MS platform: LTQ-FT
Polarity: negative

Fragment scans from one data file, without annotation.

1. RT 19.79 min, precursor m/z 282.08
132.95 38
149.95 999

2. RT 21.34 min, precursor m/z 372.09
249.06 999

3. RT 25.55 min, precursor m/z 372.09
249.06 999

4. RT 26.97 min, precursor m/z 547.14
291.05 176
366.10 44
383.11 999
384.12 108
385.12 146
504.08 112

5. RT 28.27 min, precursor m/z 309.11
128.00 999
180.09 56
291.11 973

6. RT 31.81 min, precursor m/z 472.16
300.11 443
343.13 211
385.22 85
404.24 999
411.22 101
429.29 153
454.13 175

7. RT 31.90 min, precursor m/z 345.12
299.20 999

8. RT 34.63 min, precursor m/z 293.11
127.92 999
164.10 40
257.04 93
275.10 910

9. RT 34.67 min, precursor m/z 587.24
275.15 126
293.22 999

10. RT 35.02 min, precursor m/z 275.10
109.02 119
126.95 999
147.03 97
231.15 137
257.14 528

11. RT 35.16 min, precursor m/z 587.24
257.16 38
275.12 136
293.09 999

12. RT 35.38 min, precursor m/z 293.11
127.95 999
164.08 37
257.19 67
275.07 963

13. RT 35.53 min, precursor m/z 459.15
149.96 313
150.98 42
165.08 999
175.08 43
191.01 45
293.13 60

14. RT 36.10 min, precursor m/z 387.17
163.02 999
225.08 423
341.13 155
369.23 254

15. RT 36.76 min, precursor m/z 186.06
142.02 999

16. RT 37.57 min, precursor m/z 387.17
118.88 42
163.09 552
207.14 999
225.21 66
369.19 210

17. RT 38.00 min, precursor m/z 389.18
112.96 54
118.96 85
147.08 46
209.20 999
227.20 121
353.08 35
371.32 731

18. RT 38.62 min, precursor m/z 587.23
443.23 999
485.27 347
525.27 62

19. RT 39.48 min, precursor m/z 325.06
113.00 43
192.99 999

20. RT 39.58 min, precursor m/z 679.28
232.79 40
292.99 70
310.99 41
517.32 422
535.18 999
559.24 67
577.16 155
617.29 61

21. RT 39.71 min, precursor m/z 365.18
157.12 56
199.11 58
203.11 999
245.13 70

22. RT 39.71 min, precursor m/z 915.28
609.18 708
651.20 187
691.18 62
735.17 76
753.12 999
795.04 45

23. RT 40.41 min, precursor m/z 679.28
403.26 50
535.27 999
577.28 361
617.29 68

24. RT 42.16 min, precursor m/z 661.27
455.28 123
473.25 72
517.25 999
559.30 301
599.24 77

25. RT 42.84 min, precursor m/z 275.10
109.00 107
126.94 999
147.02 113
231.18 110
241.10 42
257.17 38

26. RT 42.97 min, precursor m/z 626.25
209.10 276
281.09 44
340.91 78
371.25 88
389.21 113
485.17 34
503.26 999

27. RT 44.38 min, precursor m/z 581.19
166.98 492
413.16 999

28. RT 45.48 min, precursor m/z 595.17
286.09 72
301.10 999
325.15 44
343.14 80
463.32 45
475.19 43

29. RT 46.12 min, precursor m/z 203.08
116.01 320
142.09 160
159.04 999
186.00 99

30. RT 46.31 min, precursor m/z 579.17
203.06 143
245.07 999
288.84 330

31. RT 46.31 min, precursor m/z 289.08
245.03 999

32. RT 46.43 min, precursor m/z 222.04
136.05 343
177.96 999

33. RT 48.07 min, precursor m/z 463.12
301.07 999

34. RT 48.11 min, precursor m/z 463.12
301.07 999

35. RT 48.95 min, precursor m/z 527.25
285.22 256
303.21 49
347.26 41
365.25 63
465.30 999
466.35 98
481.35 48
491.24 72
509.23 34

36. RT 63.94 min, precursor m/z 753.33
232.84 68
292.91 223
311.11 200
315.20 999
329.24 192
334.84 43
357.21 567
387.18 113
399.27 81
437.25 159
446.83 182
530.95 131
609.25 337
651.14 43

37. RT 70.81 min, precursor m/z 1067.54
457.39 222
563.41 93
583.43 201
623.47 41
641.57 52
651.54 345
653.58 39
723.16 152
733.39 463
741.44 876
759.64 47
859.53 53
879.53 542
903.27 81
921.53 171
941.54 216
967.48 999
968.68 89
1005.49 64
1025.32 80
1049.53 618
1050.49 52

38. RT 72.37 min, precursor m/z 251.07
194.90 8
206.07 13
207.14 27
208.17 20
209.16 15
214.87 6
222.03 18
223.15 19
224.16 13
251.08 999

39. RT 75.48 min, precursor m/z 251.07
179.26 11
195.03 9
207.28 30
208.11 11
209.24 18
214.80 47
222.12 32
223.12 38
233.00 15
251.07 999

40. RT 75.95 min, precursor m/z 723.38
397.25 240
415.26 42
677.19 999

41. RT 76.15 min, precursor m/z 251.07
195.03 8
207.20 71
208.03 22
209.27 23
214.93 42
222.14 17
223.08 39
233.03 28
251.07 999

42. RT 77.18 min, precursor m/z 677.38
235.12 43
253.17 51
279.35 61
287.19 31
305.18 54
397.16 999
415.15 385

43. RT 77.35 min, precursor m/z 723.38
397.15 188
415.30 36
677.18 999

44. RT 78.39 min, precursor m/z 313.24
165.05 30
171.09 246
199.05 38
201.09 999
277.25 342
295.23 560

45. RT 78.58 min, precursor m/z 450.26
160.84 41
253.33 999

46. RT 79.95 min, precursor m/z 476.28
279.24 999

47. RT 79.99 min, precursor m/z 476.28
279.24 999

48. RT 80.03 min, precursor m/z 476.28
279.24 999

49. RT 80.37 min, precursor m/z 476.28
279.23 999

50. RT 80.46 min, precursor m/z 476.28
279.23 999

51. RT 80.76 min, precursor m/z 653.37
235.09 57
287.25 39
305.10 57
397.20 999
415.23 365

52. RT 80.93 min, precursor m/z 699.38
397.23 125
415.29 33
653.18 999

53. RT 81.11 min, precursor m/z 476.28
279.23 999

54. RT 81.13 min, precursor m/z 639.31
279.28 138
323.07 155
341.20 670
477.14 70
603.26 999

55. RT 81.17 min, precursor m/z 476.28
279.24 999

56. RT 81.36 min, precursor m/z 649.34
341.24 99
603.26 999

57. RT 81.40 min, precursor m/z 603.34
279.34 363
293.32 42
321.30 33
323.17 243
341.11 999

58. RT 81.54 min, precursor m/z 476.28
279.26 999

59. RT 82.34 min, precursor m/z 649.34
341.11 39
603.20 999

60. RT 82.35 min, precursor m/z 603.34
279.28 251
280.30 402
294.36 51
322.26 66
323.12 260
324.22 154
341.15 999
342.23 566

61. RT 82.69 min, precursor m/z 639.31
281.33 179
478.29 999
520.38 47

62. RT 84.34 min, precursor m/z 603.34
279.27 999
323.17 592
341.12 95

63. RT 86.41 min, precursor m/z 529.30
249.03 210
267.04 124
279.33 999
511.41 99

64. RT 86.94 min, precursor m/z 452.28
255.21 999

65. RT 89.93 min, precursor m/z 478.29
281.38 999

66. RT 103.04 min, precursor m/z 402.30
147.05 188
163.99 999
254.25 200
266.31 107
358.43 50
